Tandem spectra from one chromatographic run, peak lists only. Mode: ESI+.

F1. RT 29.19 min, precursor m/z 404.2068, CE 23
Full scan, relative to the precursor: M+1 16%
large (> 50 %): 124.8352,155.1399,228.9668,234.0919,297.7117,375.9434

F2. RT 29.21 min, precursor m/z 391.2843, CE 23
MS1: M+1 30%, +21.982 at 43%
large (> 50 %): 56.9923,66.0742,88.9783,96.0556,113.1409

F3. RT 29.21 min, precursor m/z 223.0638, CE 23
large (> 50 %): 223.0637
medium (10–50 %): 50.1290,51.3918,51.7703,53.1165,73.5385,80.3770,95.4367,95.4771,104.9355,107.5460,126.7923,150.4221,153.2765,162.6562,218.5195

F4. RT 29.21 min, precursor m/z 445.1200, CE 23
large (> 50 %): 228.9606,231.0987,359.0302
medium (10–50 %): 132.9263

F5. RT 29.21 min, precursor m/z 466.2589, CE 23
large (> 50 %): 88.9782,187.9235,199.2259,234.0415,286.2597,434.9262

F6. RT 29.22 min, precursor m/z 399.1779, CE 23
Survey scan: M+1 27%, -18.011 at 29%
large (> 50 %): 399.1776
small (≤ 10 %): 114.0696,183.0195,228.9617,237.9471,278.1293

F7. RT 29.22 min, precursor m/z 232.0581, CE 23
large (> 50 %): 232.0585
medium (10–50 %): 51.9782,55.3539,55.5649,60.6353,80.3312,82.4831,94.5778,126.3127,158.0603,165.3635,182.5261

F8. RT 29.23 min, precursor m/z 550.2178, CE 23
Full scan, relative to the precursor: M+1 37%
large (> 50 %): 228.9658
medium (10–50 %): 78.9575,110.9076,328.3905,334.9945,458.0516

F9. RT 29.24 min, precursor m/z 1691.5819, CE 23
large (> 50 %): 150.7633,164.9034,187.9908,208.5108,228.9660,231.7061,431.6658,481.7117,522.7208,580.8339,680.7078,1236.9059,1587.5006

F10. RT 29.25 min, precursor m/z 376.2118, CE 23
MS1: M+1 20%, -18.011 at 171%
large (> 50 %): 50.3159,72.3229,80.4203,81.4802,92.9717,103.4333,176.4932,189.5850,251.8894,332.6847

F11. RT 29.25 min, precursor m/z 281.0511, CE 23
large (> 50 %): 281.0514
medium (10–50 %): 118.0339,156.1508,243.8502

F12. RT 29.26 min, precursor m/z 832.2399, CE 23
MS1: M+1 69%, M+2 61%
large (> 50 %): 355.0699
medium (10–50 %): 124.0424,202.0888,221.0842,239.0952,281.0515,299.0624,359.0302,395.2872,415.0367,429.0898
small (≤ 10 %): 215.2370,291.3275,490.1066

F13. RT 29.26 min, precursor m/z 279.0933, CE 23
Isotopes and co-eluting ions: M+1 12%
large (> 50 %): 279.0931
small (≤ 10 %): 95.0024,147.0452,194.1640,194.8480,228.9640

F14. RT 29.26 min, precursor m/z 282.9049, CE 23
large (> 50 %): 53.2713,54.3558,58.1774,74.5049,80.7165,172.9045,228.9657

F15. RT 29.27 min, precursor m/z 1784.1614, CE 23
large (> 50 %): 157.6166,189.8167,221.5198,228.9648,285.8407,470.3788,508.8519,591.1838,718.7923,748.4774,785.7609,882.1890,1035.7225,1503.1676

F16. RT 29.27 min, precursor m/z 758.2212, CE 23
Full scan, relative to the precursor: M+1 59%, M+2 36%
large (> 50 %): 299.0614,355.0703,429.0883,503.1078
medium (10–50 %): 149.0451,167.0559,221.0849,225.0434,239.0952,281.0512,341.0182,359.0280,415.0364
small (≤ 10 %): 184.8107,222.9463,295.1031,298.6955,398.1901

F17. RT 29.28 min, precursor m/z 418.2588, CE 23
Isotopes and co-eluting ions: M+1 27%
large (> 50 %): 228.9648,270.9948
medium (10–50 %): 78.8787,91.9002,94.8922,236.1682

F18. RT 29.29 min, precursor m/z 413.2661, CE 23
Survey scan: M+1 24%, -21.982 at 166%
large (> 50 %): 413.2654
medium (10–50 %): 63.3077,98.1782,114.5179,202.0890,309.4019

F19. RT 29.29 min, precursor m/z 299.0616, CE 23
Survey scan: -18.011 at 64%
large (> 50 %): 135.0680,191.0207,194.2301,202.0889,228.9652,268.0339
medium (10–50 %): 233.1596

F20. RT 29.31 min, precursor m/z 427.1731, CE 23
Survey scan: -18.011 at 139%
large (> 50 %): 427.1710
medium (10–50 %): 110.9454,178.2055,264.9682,272.3165,324.6557

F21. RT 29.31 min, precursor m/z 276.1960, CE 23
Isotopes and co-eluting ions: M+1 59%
large (> 50 %): 202.0780
medium (10–50 %): 234.1850,243.9539,276.1954

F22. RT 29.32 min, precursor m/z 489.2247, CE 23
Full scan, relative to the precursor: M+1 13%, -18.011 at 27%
large (> 50 %): 489.2253
medium (10–50 %): 202.0779
small (≤ 10 %): 228.9599,228.9718,270.9530

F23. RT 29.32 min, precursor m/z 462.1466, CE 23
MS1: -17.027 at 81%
large (> 50 %): 202.0775
medium (10–50 %): 69.0889,161.0597,228.9662,313.9469

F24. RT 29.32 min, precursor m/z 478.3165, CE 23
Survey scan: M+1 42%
large (> 50 %): 202.0777
medium (10–50 %): 76.1069,203.0809,228.9704,414.8453

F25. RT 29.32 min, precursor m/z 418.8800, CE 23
large (> 50 %): 202.0777
medium (10–50 %): 110.9708,203.0812,239.2522

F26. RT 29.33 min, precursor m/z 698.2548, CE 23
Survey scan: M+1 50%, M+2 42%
large (> 50 %): 202.0779
medium (10–50 %): 98.1022,198.1657,228.9626,322.9415

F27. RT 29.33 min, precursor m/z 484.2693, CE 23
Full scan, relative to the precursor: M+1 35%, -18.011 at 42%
large (> 50 %): 202.0779
medium (10–50 %): 68.9153,81.0448,159.0535,238.0594,355.0979,380.2204,465.2349,484.2747

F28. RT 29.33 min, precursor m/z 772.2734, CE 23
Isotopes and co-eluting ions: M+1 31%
large (> 50 %): 202.0775,228.9631
medium (10–50 %): 80.9480,90.9444,143.1469,584.4169

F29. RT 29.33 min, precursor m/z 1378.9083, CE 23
large (> 50 %): 202.0780
medium (10–50 %): 258.9971,448.0377,615.0919,841.0975,887.8657,949.9858

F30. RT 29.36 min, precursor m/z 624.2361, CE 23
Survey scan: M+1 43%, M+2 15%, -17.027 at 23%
large (> 50 %): 228.9602
medium (10–50 %): 175.8261,234.1391,500.4211

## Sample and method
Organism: Homo sapiens
Instrument: Thermo Orbitrap Exploris 240
Study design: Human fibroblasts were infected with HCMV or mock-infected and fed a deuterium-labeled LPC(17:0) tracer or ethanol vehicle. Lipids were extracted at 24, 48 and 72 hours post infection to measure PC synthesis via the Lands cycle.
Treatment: mock infection
Strain: HFF-hTERT fibroblasts
Material: cultured fibroblast cells
Time: 24 hours post infection
Title: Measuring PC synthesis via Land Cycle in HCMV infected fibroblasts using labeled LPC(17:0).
